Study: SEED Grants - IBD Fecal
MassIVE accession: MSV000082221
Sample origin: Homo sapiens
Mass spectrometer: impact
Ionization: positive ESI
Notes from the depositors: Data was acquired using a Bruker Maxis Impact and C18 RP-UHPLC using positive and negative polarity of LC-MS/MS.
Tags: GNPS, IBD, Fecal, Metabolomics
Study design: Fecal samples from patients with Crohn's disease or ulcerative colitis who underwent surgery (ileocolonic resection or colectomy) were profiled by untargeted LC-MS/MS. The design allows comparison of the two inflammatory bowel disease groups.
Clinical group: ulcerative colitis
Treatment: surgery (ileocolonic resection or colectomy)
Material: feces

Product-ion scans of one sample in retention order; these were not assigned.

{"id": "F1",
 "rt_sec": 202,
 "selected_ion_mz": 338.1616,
 "masses": [143.116, 160.058, 161.567],
 "heights": [100, 90, 100]}

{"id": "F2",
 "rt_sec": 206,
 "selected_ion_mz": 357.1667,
 "masses": [161.064, 174.072, 183.074, 207.053, 233.067, 251.079, 277.097, 335.151, 335.654, 357.167],
 "heights": [22, 16, 11, 15, 13, 19, 12, 31, 12, 100]}

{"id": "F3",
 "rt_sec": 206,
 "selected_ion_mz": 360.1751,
 "masses": [86.097, 89.059, 233.065, 349.181, 357.670, 360.173],
 "heights": [22, 13, 14, 14, 32, 100]}

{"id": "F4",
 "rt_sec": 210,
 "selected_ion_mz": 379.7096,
 "masses": [207.052, 233.069, 277.094, 303.141, 305.158, 331.174, 347.164, 349.186, 357.167, 375.198],
 "heights": [40, 49, 36, 32, 26, 27, 30, 41, 100, 35]}

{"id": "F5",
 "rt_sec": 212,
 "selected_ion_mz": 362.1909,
 "masses": [89.059, 174.072, 183.077, 207.050, 251.077, 278.098, 359.687, 362.191],
 "heights": [13, 12, 17, 12, 16, 13, 44, 100]}

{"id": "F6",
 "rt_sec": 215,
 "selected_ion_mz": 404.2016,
 "masses": [111.042, 251.077, 277.095, 303.140, 305.160, 379.679, 391.191, 401.190, 401.694, 404.202],
 "heights": [4, 5, 5, 4, 5, 4, 5, 9, 12, 100]}

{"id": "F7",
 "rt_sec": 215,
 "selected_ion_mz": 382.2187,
 "masses": [89.060, 122.061, 133.086, 177.112, 189.045, 207.054, 233.067, 251.080, 277.098, 359.685],
 "heights": [76, 44, 98, 55, 41, 100, 86, 57, 52, 61]}

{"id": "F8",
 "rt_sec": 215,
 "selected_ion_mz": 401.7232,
 "masses": [115.957, 133.084, 133.968, 139.054, 205.092, 331.170, 347.164, 375.194, 379.178, 393.209],
 "heights": [54, 39, 42, 40, 55, 57, 46, 45, 100, 50]}

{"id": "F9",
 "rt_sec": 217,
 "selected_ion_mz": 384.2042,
 "masses": [177.107, 189.043, 251.076, 384.201],
 "heights": [17, 18, 18, 100]}

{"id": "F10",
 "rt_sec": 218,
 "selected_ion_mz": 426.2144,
 "masses": [233.070, 277.095, 347.169, 391.196, 393.207, 401.194, 423.204, 423.707, 424.207, 426.214],
 "heights": [4, 3, 4, 3, 3, 4, 13, 13, 5, 100]}

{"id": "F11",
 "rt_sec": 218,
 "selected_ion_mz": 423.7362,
 "masses": [89.059, 180.101, 251.076, 277.094, 282.125, 303.139, 305.153, 391.188, 393.211, 401.702],
 "heights": [24, 100, 24, 33, 30, 36, 29, 37, 44, 24]}

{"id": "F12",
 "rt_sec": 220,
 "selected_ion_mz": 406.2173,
 "masses": [89.059, 133.084, 144.074, 251.087, 277.099, 403.211, 403.707, 404.207, 404.703, 406.216],
 "heights": [11, 16, 11, 7, 10, 8, 11, 20, 11, 100]}

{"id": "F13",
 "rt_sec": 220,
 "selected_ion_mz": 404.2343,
 "masses": [89.059, 161.062, 218.095, 381.192, 401.697],
 "heights": [55, 64, 100, 62, 52]}

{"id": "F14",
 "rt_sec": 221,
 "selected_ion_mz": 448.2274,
 "masses": [233.066, 347.165, 391.193, 393.209, 435.217, 437.234, 445.219, 445.718, 446.222, 448.228],
 "heights": [3, 2, 3, 3, 4, 3, 13, 11, 4, 100]}

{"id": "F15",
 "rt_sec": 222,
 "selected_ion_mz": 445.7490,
 "masses": [89.058, 133.084, 180.046, 301.157, 305.154, 349.182, 393.206, 399.074, 417.080, 435.221],
 "heights": [80, 89, 56, 78, 68, 61, 81, 100, 72, 83]}

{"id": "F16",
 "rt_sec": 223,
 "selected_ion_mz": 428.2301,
 "masses": [133.088, 177.111, 180.101, 321.122, 403.207, 425.225, 425.726, 426.217, 426.715, 428.230],
 "heights": [5, 5, 4, 5, 6, 11, 17, 24, 11, 100]}

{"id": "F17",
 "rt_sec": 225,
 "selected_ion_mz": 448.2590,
 "masses": [69.033, 89.059, 99.043, 122.065, 133.087, 144.078, 240.110, 251.080, 277.094, 445.215],
 "heights": [71, 83, 100, 62, 76, 76, 64, 64, 58, 85]}

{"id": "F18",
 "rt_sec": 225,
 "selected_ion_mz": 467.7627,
 "masses": [89.060, 99.046, 111.041, 133.084, 177.113, 205.089, 347.173, 375.196, 435.224, 445.212],
 "heights": [100, 64, 50, 99, 79, 61, 65, 51, 77, 77]}

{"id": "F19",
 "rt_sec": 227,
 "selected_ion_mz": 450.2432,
 "masses": [89.059, 111.042, 196.082, 447.234, 447.739, 448.228, 448.731, 450.244],
 "heights": [8, 7, 6, 13, 26, 52, 21, 100]}

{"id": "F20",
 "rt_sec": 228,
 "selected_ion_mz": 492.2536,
 "masses": [305.152, 391.197, 393.212, 437.234, 467.236, 479.239, 489.248, 489.748, 490.251, 492.252],
 "heights": [3, 3, 2, 2, 2, 2, 9, 4, 4, 100]}

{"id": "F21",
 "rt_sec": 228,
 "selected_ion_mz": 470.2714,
 "masses": [89.059, 133.085, 177.114, 181.096, 344.172, 375.194, 445.216, 447.236, 467.233, 468.232],
 "heights": [100, 63, 45, 29, 68, 31, 30, 32, 64, 34]}

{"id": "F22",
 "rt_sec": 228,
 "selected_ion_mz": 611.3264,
 "masses": [89.060, 133.084, 177.111, 393.210, 437.234, 608.316, 608.817, 609.319, 609.823, 611.325],
 "heights": [3, 6, 3, 3, 3, 24, 17, 9, 3, 100]}

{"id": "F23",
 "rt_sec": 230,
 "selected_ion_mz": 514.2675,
 "masses": [133.086, 375.206, 393.208, 435.216, 437.240, 481.263, 511.260, 511.762, 512.264, 514.266],
 "heights": [2, 1, 2, 1, 2, 1, 8, 5, 2, 100]}

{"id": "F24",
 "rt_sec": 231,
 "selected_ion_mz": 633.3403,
 "masses": [89.059, 133.084, 177.109, 343.162, 344.172, 393.210, 630.329, 630.831, 631.333, 633.338],
 "heights": [5, 8, 4, 2, 7, 3, 25, 14, 9, 100]}

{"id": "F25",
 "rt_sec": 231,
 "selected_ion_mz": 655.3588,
 "masses": [89.059, 133.084, 177.111, 393.207, 481.263, 652.342, 652.843, 653.346, 653.846, 655.352],
 "heights": [2, 5, 2, 1, 2, 27, 18, 8, 2, 100]}

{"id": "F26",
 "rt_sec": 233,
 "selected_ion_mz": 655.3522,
 "masses": [133.085, 177.111, 393.208, 437.235, 481.262, 652.343, 652.844, 653.346, 653.847, 655.351],
 "heights": [5, 2, 2, 3, 2, 27, 16, 8, 3, 100]}

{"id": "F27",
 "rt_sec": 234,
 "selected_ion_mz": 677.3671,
 "masses": [89.060, 133.084, 177.110, 437.236, 481.259, 674.356, 674.857, 675.358, 675.860, 677.365],
 "heights": [3, 4, 2, 2, 2, 26, 17, 8, 3, 100]}

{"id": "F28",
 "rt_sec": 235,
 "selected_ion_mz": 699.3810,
 "masses": [89.059, 133.085, 177.112, 349.183, 437.236, 696.368, 696.870, 697.372, 697.870, 699.377],
 "heights": [3, 8, 4, 2, 2, 26, 18, 9, 4, 100]}

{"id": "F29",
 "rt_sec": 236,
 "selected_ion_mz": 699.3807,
 "masses": [89.059, 133.085, 393.208, 437.236, 481.260, 696.370, 696.871, 697.373, 697.872, 699.378],
 "heights": [3, 5, 2, 2, 2, 25, 18, 9, 3, 100]}

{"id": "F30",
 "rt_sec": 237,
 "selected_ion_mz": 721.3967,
 "masses": [89.059, 133.085, 177.111, 349.183, 437.235, 718.381, 718.885, 719.385, 719.886, 721.391],
 "heights": [2, 6, 3, 2, 2, 24, 20, 11, 4, 100]}
